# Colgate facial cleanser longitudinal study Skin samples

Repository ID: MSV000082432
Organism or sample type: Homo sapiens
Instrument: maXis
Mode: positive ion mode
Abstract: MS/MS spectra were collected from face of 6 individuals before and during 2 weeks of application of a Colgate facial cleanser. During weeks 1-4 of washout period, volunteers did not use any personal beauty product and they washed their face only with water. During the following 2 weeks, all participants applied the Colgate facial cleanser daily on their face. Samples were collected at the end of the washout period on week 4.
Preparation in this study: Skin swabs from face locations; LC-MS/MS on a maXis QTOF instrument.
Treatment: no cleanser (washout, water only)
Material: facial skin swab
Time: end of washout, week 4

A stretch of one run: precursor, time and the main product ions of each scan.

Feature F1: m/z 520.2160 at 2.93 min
175.117(25)
189.051(19)
216.951(19)
241.141(25)
247.141(43)
265.161(19)
267.148(69)
275.126(30)
277.148(28)
279.126(24)
293.117(28)
293.143(53)
294.135(24)
294.153(28)
295.058(27)
295.180(23)
303.068(27)
303.092(35)
306.160(24)
367.173(21)
387.205(20)
427.186(28)
429.171(19)
430.192(20)
445.184(100)
446.192(49)
511.141(34)
517.248(21)

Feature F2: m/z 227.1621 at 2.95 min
97.055(14)
99.033(10)
99.074(17)
107.074(16)
109.093(74)
109.119(19)
110.100(13)
115.106(10)
123.072(11)
123.088(11)
125.088(21)
127.100(37)
127.118(38)
128.104(12)
133.104(14)
141.101(15)
151.098(11)
152.033(16)
167.125(15)
167.141(26)
173.109(11)
181.145(11)
191.134(31)
191.198(11)
209.140(100)
209.171(46)
210.131(23)
211.110(12)

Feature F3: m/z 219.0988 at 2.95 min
159.078(15)
162.023(5)
165.095(22)
166.907(17)
169.000(7)
170.077(14)
174.032(3)
174.062(14)
174.098(20)
175.067(14)
178.125(21)
184.103(13)
188.071(12)
189.084(32)
189.972(4)
190.088(10)
201.107(32)
201.154(8)
203.121(21)
204.130(14)
219.102(100)

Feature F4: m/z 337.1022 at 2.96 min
97.024(62)
121.117(83)
137.042(79)
138.126(82)
153.061(77)
165.062(64)
165.083(62)
175.064(79)
176.060(74)
177.106(87)
181.048(63)
185.119(79)
197.124(82)
207.129(76)
215.116(78)
227.089(63)
231.070(100)
237.079(77)
261.149(58)
268.142(63)
277.022(54)
293.120(74)
293.296(59)
301.153(83)
319.242(73)
320.136(55)
335.162(95)
335.195(95)

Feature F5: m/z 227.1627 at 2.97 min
93.064(4)
95.080(6)
99.042(12)
100.046(6)
109.100(26)
110.098(4)
111.074(5)
122.063(4)
123.078(9)
125.076(6)
126.095(5)
127.054(4)
127.108(55)
128.076(4)
133.093(5)
139.111(8)
141.094(5)
151.110(14)
153.086(6)
167.138(8)
169.050(4)
169.118(16)
173.134(4)
191.142(26)
208.138(4)
209.150(100)
210.156(15)
227.160(94)

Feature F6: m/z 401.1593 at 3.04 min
109.033(14)
163.072(23)
167.066(58)
177.053(14)
187.073(22)
205.083(25)
207.069(14)
217.086(78)
218.096(18)
219.109(19)
236.079(17)
237.065(19)
247.095(14)
249.149(15)
263.112(18)
276.074(22)
307.090(19)
308.101(18)
315.081(21)
323.117(14)
330.117(29)
339.119(18)
343.116(16)
349.159(16)
351.122(21)
383.153(100)
384.137(18)
399.194(18)

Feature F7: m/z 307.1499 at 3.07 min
107.048(5)
121.015(4)
154.987(4)
165.117(3)
173.101(3)
174.095(3)
176.108(3)
187.088(3)
187.123(4)
190.131(3)
199.142(3)
211.069(6)
222.074(3)
228.092(3)
230.141(5)
235.113(5)
263.100(9)
264.199(6)
273.205(5)
274.052(3)
289.164(3)
290.139(3)
290.184(4)
291.106(9)
291.223(3)
305.141(6)
305.207(4)
307.147(100)

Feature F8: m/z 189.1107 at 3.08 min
84.089(3)
93.070(1)
97.099(7)
98.107(2)
99.075(3)
105.029(2)
107.083(3)
108.916(1)
109.064(1)
109.090(2)
125.093(22)
126.100(2)
136.081(1)
143.097(3)
144.122(2)
153.080(4)
154.093(2)
157.008(2)
163.077(2)
171.101(19)
172.096(3)
173.116(2)
185.923(1)
189.108(100)

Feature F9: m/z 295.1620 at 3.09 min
95.053(27)
109.099(16)
119.085(26)
130.106(22)
135.090(21)
139.052(100)
139.107(19)
167.145(33)
173.091(21)
175.071(17)
177.071(45)
181.089(29)
183.100(22)
191.085(19)
211.077(18)
211.099(28)
232.155(21)
234.213(18)
241.115(21)
249.173(15)
254.085(20)
259.163(28)
273.163(21)
277.181(46)
278.118(16)
279.087(15)
293.173(16)
293.250(18)

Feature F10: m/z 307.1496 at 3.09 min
97.098(59)
121.055(53)
127.024(38)
132.102(50)
149.102(40)
169.074(46)
172.013(46)
177.080(44)
177.123(34)
179.204(51)
190.116(43)
198.980(42)
202.096(71)
203.176(65)
206.072(49)
226.147(38)
231.101(34)
245.181(41)
248.084(73)
249.111(60)
249.139(74)
260.998(44)
270.147(38)
288.196(35)
289.154(33)
291.092(60)
305.126(100)
305.159(80)

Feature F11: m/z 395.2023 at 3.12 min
120.083(33)
123.084(34)
130.049(31)
143.096(38)
147.036(35)
177.155(37)
193.070(39)
207.072(48)
209.132(33)
213.075(32)
216.096(59)
216.126(50)
217.142(53)
218.141(40)
221.119(49)
251.142(38)
262.135(35)
263.057(43)
283.146(35)
305.119(34)
309.131(34)
320.099(32)
331.046(32)
375.222(43)
377.152(63)
378.229(35)
393.183(92)
393.276(100)

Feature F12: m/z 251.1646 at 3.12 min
111.074(27)
119.090(38)
123.084(44)
125.095(100)
135.076(51)
151.114(14)
162.066(49)
169.126(37)
170.123(32)
175.101(39)
177.134(38)
191.054(44)
211.085(32)
215.068(34)
232.975(39)
233.110(34)
233.138(25)
233.161(50)
234.156(39)

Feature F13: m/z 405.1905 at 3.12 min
143.079(23)
151.075(26)
156.080(22)
163.076(30)
165.091(17)
167.069(63)
173.065(17)
175.086(19)
184.074(22)
186.989(19)
189.090(16)
193.085(29)
205.092(19)
219.112(19)
229.066(17)
237.027(16)
251.097(20)
251.150(17)
269.123(18)
276.067(17)
305.093(17)
344.109(17)
355.155(22)
387.149(30)
387.185(64)
388.176(20)
389.129(18)
405.195(100)

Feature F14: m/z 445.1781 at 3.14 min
102.059(51)
109.068(100)
162.060(57)
167.059(41)
173.091(44)
194.078(45)
206.034(42)
213.156(64)
219.009(59)
231.079(48)
235.107(50)
235.127(47)
237.111(58)
249.141(53)
257.018(54)
273.124(53)
279.160(47)
284.153(44)
294.162(42)
303.060(46)
312.137(59)
313.135(49)
325.103(47)
369.150(48)
373.242(55)
393.178(46)
394.244(43)
442.689(48)

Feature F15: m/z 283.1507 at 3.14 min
83.029(16)
89.057(12)
95.046(13)
95.085(26)
99.049(24)
114.036(11)
133.063(25)
139.043(10)
151.143(9)
155.100(22)
161.102(13)
166.128(14)
167.193(12)
171.065(11)
174.061(13)
179.137(14)
183.101(12)
183.133(10)
184.096(11)
205.122(9)
243.233(24)
247.243(9)
249.145(14)
253.089(10)
265.143(9)
281.084(10)
281.187(9)
283.147(100)

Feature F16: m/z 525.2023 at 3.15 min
93.071(3)
95.055(3)
123.043(5)
159.093(3)
167.079(3)
171.062(3)
180.108(3)
181.049(100)
182.052(14)
199.067(11)
207.060(5)
216.076(3)
225.108(3)
250.044(3)
265.142(3)
267.159(5)
281.134(3)
307.149(3)
307.968(3)
313.104(3)
325.090(8)
332.158(4)
343.107(10)
344.102(3)
383.139(3)
522.266(3)
523.252(7)
525.210(3)

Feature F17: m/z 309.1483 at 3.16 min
99.079(3)
109.100(3)
118.088(3)
121.062(3)
152.076(3)
167.077(3)
171.099(2)
173.095(3)
180.087(2)
181.048(4)
181.117(3)
191.100(3)
193.112(2)
211.071(6)
229.063(3)
235.157(2)
239.135(2)
247.137(3)
247.163(4)
253.073(2)
273.120(12)
274.109(2)
275.193(3)
289.190(3)
291.126(100)
292.143(10)
307.150(36)
307.208(5)

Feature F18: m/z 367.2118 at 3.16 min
120.075(21)
123.069(23)
173.066(35)
181.040(22)
195.066(21)
195.097(17)
207.115(23)
209.116(17)
212.091(25)
213.010(21)
223.086(19)
250.047(23)
251.114(23)
251.151(37)
273.089(18)
285.134(22)
309.141(45)
309.178(35)
321.177(19)
330.176(24)
332.183(17)
333.191(33)
345.174(19)
347.177(19)
349.149(30)
349.188(35)
365.144(90)
365.183(100)

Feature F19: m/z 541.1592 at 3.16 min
111.048(7)
138.070(8)
151.038(8)
181.043(100)
182.041(10)
183.060(8)
199.061(14)
219.092(9)
223.086(7)
225.067(13)
227.096(9)
265.146(14)
267.121(15)
268.117(8)
271.097(8)
324.160(8)
325.073(13)
329.154(8)
335.041(7)
338.117(9)
343.091(16)
344.089(23)
355.112(8)
357.082(7)
442.500(10)
463.103(8)
483.201(8)
539.202(8)

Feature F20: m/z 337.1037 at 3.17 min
97.102(9)
109.065(16)
168.997(6)
172.052(7)
173.068(9)
177.088(7)
179.005(8)
180.092(9)
190.066(7)
197.101(9)
216.998(9)
217.150(9)
222.059(8)
227.180(10)
231.181(7)
243.233(8)
249.154(10)
252.083(7)
259.103(9)
259.134(8)
290.086(8)
290.160(7)
297.070(6)
300.192(7)
303.147(9)
317.176(8)
335.173(16)
337.107(100)

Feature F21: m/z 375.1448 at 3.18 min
106.035(30)
137.053(100)
167.070(49)
175.064(31)
177.080(25)
183.089(25)
195.090(30)
199.005(29)
205.076(27)
209.055(34)
211.061(28)
211.165(28)
227.058(29)
239.162(24)
241.130(31)
255.192(32)
259.077(29)
259.140(32)
259.175(31)
283.086(33)
295.171(26)
312.127(27)
321.209(29)
331.059(27)
341.202(32)
342.259(25)
357.127(24)
359.171(24)

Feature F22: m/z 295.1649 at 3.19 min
95.087(11)
107.087(20)
121.039(10)
123.079(13)
128.038(11)
173.098(10)
202.101(15)
209.090(13)
209.109(13)
210.107(12)
211.086(11)
211.142(15)
216.120(11)
217.153(12)
219.105(11)
225.089(11)
235.091(15)
237.082(25)
249.096(11)
257.150(10)
259.138(21)
259.168(11)
277.170(13)
278.136(11)
279.134(32)
293.165(30)
293.220(17)
295.167(100)

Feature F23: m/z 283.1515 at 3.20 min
95.060(13)
140.147(9)
153.091(7)
159.085(7)
161.114(11)
163.042(6)
164.129(9)
183.115(7)
191.091(6)
195.157(10)
197.094(13)
199.100(7)
207.128(7)
207.212(10)
221.050(8)
225.202(9)
243.209(7)
243.238(19)
247.162(9)
247.246(6)
253.090(14)
263.187(9)
265.106(7)
265.160(9)
265.258(11)
267.164(7)
281.147(7)
283.156(100)

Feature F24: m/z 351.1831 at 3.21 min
95.087(38)
109.060(24)
115.075(27)
117.056(28)
128.121(39)
135.084(36)
149.084(31)
164.111(26)
165.142(21)
192.046(21)
193.129(24)
205.048(23)
207.067(30)
218.111(28)
224.059(19)
237.094(27)
251.126(22)
279.178(20)
313.227(22)
315.085(35)
315.132(25)
315.169(22)
317.082(26)
333.090(28)
333.206(43)
333.330(20)
349.176(100)
349.209(64)

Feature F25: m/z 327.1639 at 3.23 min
95.048(26)
125.099(20)
135.080(21)
137.061(100)
157.071(32)
158.110(20)
163.067(24)
163.082(29)
165.083(28)
177.101(24)
193.130(19)
207.071(34)
211.098(20)
221.078(29)
263.186(22)
273.147(21)
273.176(29)
274.049(19)
279.180(21)
284.218(27)
285.290(28)
291.150(51)
291.193(23)
301.045(22)
307.152(19)
325.096(23)
325.194(96)
325.215(69)

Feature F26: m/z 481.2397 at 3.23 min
95.092(27)
123.050(27)
171.055(39)
181.064(49)
232.098(31)
236.127(44)
239.117(27)
243.162(25)
249.052(27)
273.146(30)
281.121(57)
290.126(29)
295.061(23)
314.114(24)
323.144(31)
376.203(41)
405.245(25)
423.217(35)
431.014(33)
431.149(25)
445.234(24)
461.110(28)
463.207(37)
463.271(39)
465.249(30)
465.282(66)
479.230(100)
479.326(33)

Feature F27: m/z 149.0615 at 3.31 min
105.027(100)
105.040(64)
106.032(31)
106.045(31)
106.996(46)
132.008(43)

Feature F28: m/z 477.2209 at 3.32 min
132.066(13)
151.026(15)
151.048(27)
153.104(14)
199.076(17)
211.083(13)
223.087(38)
233.083(15)
237.097(34)
238.104(20)
241.107(18)
250.115(13)
251.083(21)
251.123(17)
263.146(13)
267.173(15)
277.135(18)
279.116(36)
279.145(100)
280.132(20)
280.171(19)
281.153(14)
297.160(94)
298.169(17)
373.189(15)
389.185(16)
406.200(13)
475.264(23)

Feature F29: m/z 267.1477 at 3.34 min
109.068(45)
128.962(53)
162.096(54)
181.130(37)
185.133(19)
186.028(42)
193.111(55)
195.117(15)
211.133(39)
213.140(38)
221.168(95)
227.086(36)
227.133(40)
231.062(55)
231.130(80)
232.145(45)
233.221(89)
234.085(52)
237.188(46)
239.078(61)
241.015(44)
243.075(79)
243.108(42)
249.118(48)
249.148(58)
249.172(35)
265.145(49)
265.248(100)

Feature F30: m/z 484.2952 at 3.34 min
121.103(42)
123.054(25)
139.054(22)
155.115(23)
173.126(21)
176.065(21)
177.057(100)
183.107(24)
188.075(21)
224.145(22)
251.178(27)
266.088(21)
287.155(30)
293.219(22)
309.190(25)
328.155(24)
329.117(65)
332.171(21)
337.182(31)
369.203(26)
420.301(26)
439.307(23)
447.249(28)
463.278(31)
467.330(22)
481.262(33)
481.294(33)
482.269(74)

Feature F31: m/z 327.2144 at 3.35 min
93.066(41)
97.036(29)
97.103(35)
99.042(29)
101.058(60)
121.095(40)
125.098(73)
131.086(26)
143.110(44)
151.075(26)
155.063(28)
155.104(51)
178.071(32)
191.104(30)
192.148(31)
193.135(27)
203.139(30)
231.177(33)
265.086(36)
275.186(32)
291.106(28)
291.200(32)
292.207(44)
293.213(37)
309.202(32)
325.158(27)
325.192(30)
327.210(100)

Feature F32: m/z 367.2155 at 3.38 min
97.107(4)
101.061(4)
135.099(5)
167.063(5)
175.035(4)
183.098(4)
222.107(5)
233.110(7)
233.134(5)
251.128(100)
252.134(12)
253.143(4)
262.142(4)
265.161(6)
270.011(5)
275.124(4)
291.158(12)
293.138(10)
293.164(11)
308.139(5)
309.162(16)
309.183(16)
321.166(4)
348.213(4)
349.215(11)
349.251(4)
365.129(9)
365.190(33)

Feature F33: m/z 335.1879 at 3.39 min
99.040(60)
99.071(77)
130.049(86)
146.108(77)
150.057(81)
156.057(100)
174.060(72)
176.066(60)
181.036(87)
185.108(90)
191.065(77)
195.155(67)
221.089(85)
222.081(57)
237.104(78)
238.170(62)
257.072(59)
260.185(51)
265.111(56)
282.144(51)
297.189(71)
311.200(76)
315.088(67)
315.238(58)
317.169(66)
317.266(63)
333.184(94)
333.225(100)

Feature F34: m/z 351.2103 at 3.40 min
101.058(25)
133.066(34)
152.056(22)
159.119(22)
162.073(26)
163.145(21)
167.037(28)
167.132(22)
172.075(26)
175.107(23)
196.114(22)
203.109(23)
215.087(30)
235.096(100)
237.062(33)
241.132(21)
276.167(22)
277.097(33)
291.140(22)
293.147(35)
295.079(23)
315.207(37)
333.184(31)
333.227(48)
334.164(33)
349.153(38)
349.194(73)
349.240(29)

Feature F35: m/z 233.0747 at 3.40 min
110.031(53)
183.096(50)
188.099(40)
193.062(41)
215.164(48)
217.137(100)

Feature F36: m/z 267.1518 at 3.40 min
99.051(100)
121.056(78)
141.097(58)
155.102(90)
163.106(82)
169.102(71)
189.127(77)
204.103(68)
204.156(27)
207.132(62)
207.148(82)
226.110(64)
231.141(62)
243.883(23)
248.127(68)
249.086(42)
250.150(17)
251.109(68)
263.034(51)
265.156(56)

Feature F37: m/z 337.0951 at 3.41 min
107.086(11)
113.963(7)
126.059(7)
126.104(9)
151.073(7)
155.088(6)
167.068(6)
169.102(6)
176.070(13)
179.096(8)
183.092(9)
199.100(6)
217.152(7)
222.070(10)
237.144(6)
255.177(8)
269.067(5)
272.127(7)
273.122(7)
279.133(5)
290.179(10)
301.152(6)
309.169(6)
319.187(7)
321.166(11)
321.219(6)
335.122(6)
335.185(100)

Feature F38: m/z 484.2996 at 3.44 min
110.071(44)
129.127(47)
135.112(49)
137.053(68)
139.076(40)
156.075(86)
183.088(42)
187.129(40)
193.168(37)
201.012(44)
211.065(45)
211.090(49)
211.127(37)
224.089(41)
225.123(67)
226.107(39)
240.111(45)
242.089(38)
289.098(40)
303.169(38)
309.035(41)
310.140(49)
318.173(53)
325.139(41)
425.202(66)
481.231(80)
482.245(46)
482.293(100)

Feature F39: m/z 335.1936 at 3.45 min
102.062(50)
135.071(75)
137.071(75)
149.108(73)
153.097(44)
167.076(93)
177.135(62)
181.051(65)
190.116(32)
209.156(57)
218.141(45)
221.106(36)
222.075(39)
227.041(53)
256.156(37)
261.049(52)
271.095(50)
272.096(37)
273.158(62)
288.114(54)
297.234(33)
311.109(52)
315.134(36)
316.208(50)
316.234(46)
319.199(88)
333.159(100)
333.250(60)

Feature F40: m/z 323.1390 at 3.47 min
95.045(8)
97.068(8)
99.038(6)
120.089(7)
158.995(7)
164.044(6)
165.082(6)
174.951(7)
176.117(9)
181.057(7)
183.095(7)
187.169(6)
189.111(9)
195.121(8)
207.107(8)
217.107(9)
219.111(9)
228.127(7)
235.188(6)
257.070(8)
258.195(10)
265.195(7)
279.094(7)
303.191(5)
307.209(6)
311.188(9)
321.235(7)
323.137(100)

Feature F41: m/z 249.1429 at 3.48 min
154.986(81)
191.066(83)
193.045(89)
197.010(100)
233.150(89)
233.213(100)
236.958(64)

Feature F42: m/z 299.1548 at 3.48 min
94.060(14)
95.083(11)
107.051(100)
109.100(14)
133.071(12)
147.082(14)
151.107(14)
153.148(12)
161.099(18)
180.042(11)
180.069(10)
187.111(21)
199.064(14)
221.210(10)
239.105(11)
240.245(12)
244.098(21)
247.179(12)
255.102(20)
257.246(10)
258.253(10)
265.143(13)
279.183(23)
280.200(14)
282.186(13)
283.164(18)
289.278(11)
297.122(11)

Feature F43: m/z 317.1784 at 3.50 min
86.058(12)
107.048(100)
107.083(7)
108.050(20)
109.063(7)
125.055(13)
133.063(19)
149.070(12)
154.080(7)
157.066(15)
173.099(24)
174.015(13)
177.082(10)
187.112(42)
189.124(11)
222.074(8)
225.095(11)
253.132(10)
269.174(7)
277.216(10)
281.158(27)
282.163(11)
289.129(11)
295.028(7)
297.139(7)
299.161(13)
315.163(8)
317.174(15)

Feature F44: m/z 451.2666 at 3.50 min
164.109(23)
167.090(24)
179.059(29)
183.104(20)
207.062(19)
211.112(22)
224.122(24)
247.132(24)
249.136(32)
265.095(19)
279.105(22)
296.189(24)
321.240(24)
335.148(32)
341.114(19)
344.198(21)
393.164(21)
400.187(23)
403.165(22)
403.238(23)
406.244(23)
415.211(22)
431.239(21)
433.269(29)
433.297(27)
435.223(25)
449.234(100)
449.263(90)

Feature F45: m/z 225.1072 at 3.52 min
96.990(76)
107.087(90)
136.057(23)
159.970(62)
177.090(90)
179.041(78)
189.136(100)
191.119(97)
209.118(54)
223.088(50)

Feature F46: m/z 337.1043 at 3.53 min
99.040(14)
137.059(12)
139.073(11)
163.120(13)
163.143(12)
165.078(24)
169.050(14)
173.130(17)
176.068(12)
179.113(11)
191.066(17)
203.113(26)
207.100(18)
210.079(16)
237.187(13)
247.047(11)
249.144(18)
255.105(13)
262.145(13)
276.056(12)
279.174(14)
309.169(17)
319.194(13)
319.234(15)
320.186(13)
321.168(18)
330.197(11)
335.179(100)

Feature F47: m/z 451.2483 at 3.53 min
81.066(29)
101.062(34)
132.063(25)
135.087(26)
139.050(26)
153.095(25)
167.091(23)
177.137(20)
184.100(23)
197.087(26)
208.136(27)
211.069(21)
245.077(25)
249.110(23)
267.114(20)
277.088(21)
294.215(27)
295.185(28)
296.126(30)
303.055(27)
336.068(25)
341.265(22)
363.235(21)
377.116(24)
383.125(20)
433.256(29)
435.257(25)
449.241(100)

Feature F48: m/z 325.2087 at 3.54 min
76.043(27)
83.097(30)
95.081(39)
99.031(31)
99.045(27)
107.088(35)
109.098(29)
123.064(29)
123.114(29)
166.093(36)
169.106(35)
199.160(28)
201.166(32)
203.143(37)
210.124(31)
211.087(29)
241.127(28)
251.117(31)
251.171(69)
265.086(27)
271.128(26)
288.184(45)
288.213(31)
288.243(34)
306.189(38)
309.156(29)
309.257(36)
323.154(100)

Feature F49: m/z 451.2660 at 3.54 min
106.052(13)
109.097(12)
121.033(16)
125.092(12)
133.090(15)
137.085(14)
166.109(11)
175.130(12)
187.060(11)
236.082(12)
237.163(11)
239.121(11)
249.135(13)
265.151(12)
290.136(12)
293.212(15)
304.200(11)
335.179(21)
336.651(12)
363.164(12)
391.239(16)
401.283(11)
411.281(13)
433.274(17)
449.189(16)
449.245(30)
449.291(25)
451.268(100)

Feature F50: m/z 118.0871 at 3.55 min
117.076(20)
118.074(100)
118.109(19)
118.127(24)
118.141(14)

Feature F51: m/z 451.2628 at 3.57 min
151.075(3)
162.076(3)
181.052(3)
207.065(3)
221.145(4)
223.126(5)
224.093(4)
247.084(4)
263.082(4)
265.145(3)
267.157(4)
269.107(5)
278.289(5)
279.133(3)
293.073(3)
303.088(4)
309.180(4)
316.038(4)
335.151(8)
339.143(4)
351.220(4)
357.113(4)
392.255(4)
431.226(6)
435.211(4)
448.285(4)
449.250(22)
451.268(100)
